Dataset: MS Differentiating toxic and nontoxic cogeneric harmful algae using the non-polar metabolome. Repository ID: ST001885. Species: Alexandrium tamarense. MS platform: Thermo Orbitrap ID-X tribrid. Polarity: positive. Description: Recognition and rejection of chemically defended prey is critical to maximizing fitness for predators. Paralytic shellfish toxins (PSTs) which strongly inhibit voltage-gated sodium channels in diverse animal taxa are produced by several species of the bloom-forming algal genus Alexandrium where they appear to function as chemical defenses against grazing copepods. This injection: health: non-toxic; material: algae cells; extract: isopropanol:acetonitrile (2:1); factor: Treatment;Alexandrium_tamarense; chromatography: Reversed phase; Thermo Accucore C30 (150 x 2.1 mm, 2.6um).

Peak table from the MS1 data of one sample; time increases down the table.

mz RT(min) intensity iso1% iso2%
651.439 4.52 1.6e6 48 16
1221.925 4.52 1.2e6 85 46
1098.715 4.52 6.2e5 77 -
725.518 4.52 6.2e5 45 -
682.541 4.53 1.5e6 38 14
369.352 4.53 1.4e6 30 -
660.547 4.53 7.3e5 - -
613.483 4.54 3.5e6 47 9
1247.940 4.54 3.1e6 101 34
285.242 4.54 2.4e6 25 -
595.472 4.54 1.5e6 45 -
703.452 4.54 4.5e5 - -
1009.626 4.54 4.0e5 75 -
1100.678 4.54 3.9e5 39 -
720.562 4.55 3.4e6 51 17
750.586 4.55 1.8e6 33 11
848.588 4.55 1.3e6 56 -
725.518 4.55 7.5e5 37 -
1463.092 4.55 7.3e5 124 61
1363.061 4.55 6.5e5 100 -
660.577 4.56 6.4e5 66 -
173.448 4.56 5.7e5 - -
636.577 4.58 7.3e5 46 -
756.598 4.58 6.7e5 48 -
921.574 4.58 5.7e5 71 -
610.184 4.60 1.4e6 42 33
469.509 4.60 4.5e5 25 -
774.609 4.61 1.7e6 47 15
511.556 4.61 6.2e5 43 -
717.651 4.61 5.5e5 59 -
754.619 4.62 2.4e6 53 14
1129.685 4.62 2.2e6 83 29
644.525 4.62 5.7e5 36 -
780.635 4.63 1.7e6 53 16
684.556 4.63 1.0e6 39 11
661.480 4.64 1.3e6 48 13
756.556 4.65 6.3e5 74 15
479.392 4.65 4.0e5 - -
632.525 4.66 1.7e6 45 -
436.342 4.66 1.3e6 - -
797.589 4.66 5.9e5 52 16
637.480 4.67 5.6e5 46 -
732.556 4.68 4.1e6 50 12
760.588 4.68 1.4e6 53 15
737.512 4.68 1.2e6 53 14
1004.755 4.68 4.8e5 60 23
537.572 4.68 4.2e5 56 -
450.467 4.69 2.3e6 35 6
649.588 4.70 2.6e6 45 9
691.635 4.70 1.6e6 47 12
705.651 4.70 8.7e5 47 11
1230.035 4.70 7.2e5 87 38
568.509 4.70 4.4e5 - -
1138.956 4.71 1.9e6 78 31
1208.053 4.71 6.3e5 79 27
413.266 4.71 5.4e5 - -
907.522 4.71 4.6e5 72 24
1047.878 4.72 3.2e6 71 24
530.478 4.72 7.6e5 32 -
949.605 4.72 6.1e5 59 19
392.288 4.72 5.1e5 14 -
1076.635 4.72 4.7e5 88 33
535.433 4.73 3.8e6 39 5
958.677 4.73 8.3e5 53 22
694.619 4.73 8.1e5 43 12
1028.755 4.73 7.8e5 81 27
1042.771 4.73 5.8e5 77 28
986.708 4.73 5.4e5 68 34
437.345 4.73 4.1e5 - -
1057.001 4.74 4.4e5 62 27
1027.654 4.75 1.4e6 75 26
987.904 4.75 9.8e5 70 21
476.463 4.75 5.0e5 - -
499.539 4.76 1.5e6 17 -
843.755 4.77 1.1e6 60 22
780.575 4.77 8.2e5 44 14
830.651 4.77 5.2e5 - -
927.931 4.77 5.1e5 51 -
1123.909 4.77 4.3e5 98 38
498.536 4.78 4.0e6 37 6
475.460 4.78 2.0e6 30 -
497.515 4.78 1.6e6 33 -
526.567 4.78 1.4e6 43 -
993.053 4.78 1.4e6 60 19
777.549 4.78 1.3e6 48 15
511.531 4.78 7.1e5 26 -
1199.940 4.78 6.0e5 66 34
568.614 4.78 4.9e5 34 -
590.536 4.78 4.2e5 39 -
611.465 4.79 3.4e6 40 9
710.572 4.79 2.7e6 50 10
1063.935 4.79 8.2e5 70 27
617.550 4.79 7.2e5 - -
589.483 4.79 6.8e5 30 -
634.540 4.79 6.8e5 54 -
1117.985 4.79 6.5e5 88 45
949.569 4.79 6.2e5 66 -
1007.069 4.79 6.0e5 49 20
789.564 4.79 5.4e5 51 -
1275.972 4.79 5.0e5 83 -
1041.954 4.79 5.0e5 87 -
831.654 4.79 4.8e5 - -
665.514 4.79 4.5e5 - -
926.687 4.79 3.9e5 62 -
786.601 4.80 2.0e6 48 9
616.551 4.80 6.1e5 - -
811.546 4.80 4.4e5 80 -
1203.029 4.81 1.1e6 102 36
580.614 4.81 4.6e5 - -
1217.045 4.81 4.4e5 - -
1344.987 4.81 1.0e6 90 36
1268.956 4.81 8.7e5 77 62
1138.910 4.81 4.4e5 - -
1273.911 4.82 1.2e6 76 40
1349.943 4.82 7.1e5 95 62
173.449 4.82 6.9e5 - -
1778.371 4.82 5.2e5 123 73
479.494 4.83 3.0e6 34 -
707.491 4.83 2.9e6 - -
1141.940 4.83 1.9e6 73 38
721.507 4.83 1.3e6 - -
722.527 4.83 1.1e6 66 -
1356.943 4.83 4.5e5 - -
747.662 4.84 2.9e6 57 16
632.525 4.84 2.6e6 36 -
792.606 4.84 1.1e6 - -
687.442 4.84 1.0e6 18 -
706.496 4.84 7.8e5 - -
791.549 4.84 5.0e5 - -
753.665 4.84 4.7e5 - -
792.552 4.84 4.2e5 - -
1369.938 4.85 1.6e6 - -
1325.900 4.85 7.5e5 113 105
906.682 4.85 6.7e5 89 -
1294.971 4.85 4.2e5 73 42
1398.989 4.86 2.8e6 89 41
173.448 4.86 9.1e5 - -
1384.974 4.86 7.0e5 91 49
722.510 4.86 6.2e5 49 -
607.391 4.86 6.2e5 34 -
1299.926 4.86 5.2e5 95 -
1357.945 4.86 4.8e5 - -
694.496 4.86 4.0e5 - -
607.384 4.86 3.9e5 53 -
752.661 4.87 9.0e5 - -
808.630 4.87 7.6e5 58 -
793.609 4.87 6.0e5 - -
768.587 4.87 4.2e5 - -
701.410 4.89 4.5e5 - -
758.572 4.91 1.1e6 62 14
540.583 4.93 4.2e5 48 -
810.703 4.95 7.5e5 47 14
778.559 4.95 6.9e5 53 -
984.692 4.95 5.4e5 63 25
1054.770 4.95 4.7e5 94 32
870.682 4.96 2.6e6 62 20
478.389 4.96 1.4e6 - -
492.405 4.96 7.3e5 - -
437.345 4.96 4.5e5 - -
582.509 4.97 2.1e6 40 7
587.465 4.97 1.7e6 41 9
416.373 4.98 6.2e5 - -
907.713 4.98 5.4e5 68 20
963.584 4.98 5.0e5 52 18
794.651 4.98 4.9e5 52 11
1151.940 4.98 4.1e5 56 27
479.493 4.99 2.2e6 31 6
566.598 4.99 1.6e6 39 7
580.614 4.99 9.8e5 36 9
826.557 4.99 8.6e5 49 11
960.692 4.99 4.5e5 71 23
1044.786 4.99 4.1e5 69 25
436.342 5.00 1.6e6 - -
1030.771 5.00 5.0e5 96 39
988.724 5.00 4.1e5 70 18
848.539 5.00 4.0e5 46 16
770.651 5.01 9.3e5 46 18
661.480 5.01 5.5e5 44 10
479.392 5.01 4.6e5 - -
682.541 5.02 2.3e6 44 10
656.525 5.02 1.1e6 45 10
687.496 5.02 9.3e5 47 11
710.572 5.02 4.1e5 63 14
868.745 5.07 5.5e5 52 15
692.619 5.08 7.9e5 50 13
706.635 5.08 6.0e5 48 12
588.499 5.08 4.5e5 46 -
650.572 5.08 4.2e5 40 -
632.525 5.09 1.7e6 41 11
637.480 5.09 7.7e5 49 -
696.650 5.10 9.3e5 50 10
413.266 5.11 6.9e5 - -
705.614 5.13 4.9e5 57 -
1006.771 5.14 7.2e5 62 22
964.724 5.14 5.0e5 63 16
800.617 5.15 6.2e5 57 20
620.682 5.15 5.7e5 46 -
936.692 5.15 4.9e5 72 -
1020.786 5.15 4.3e5 87 28
572.525 5.16 4.6e5 35 -
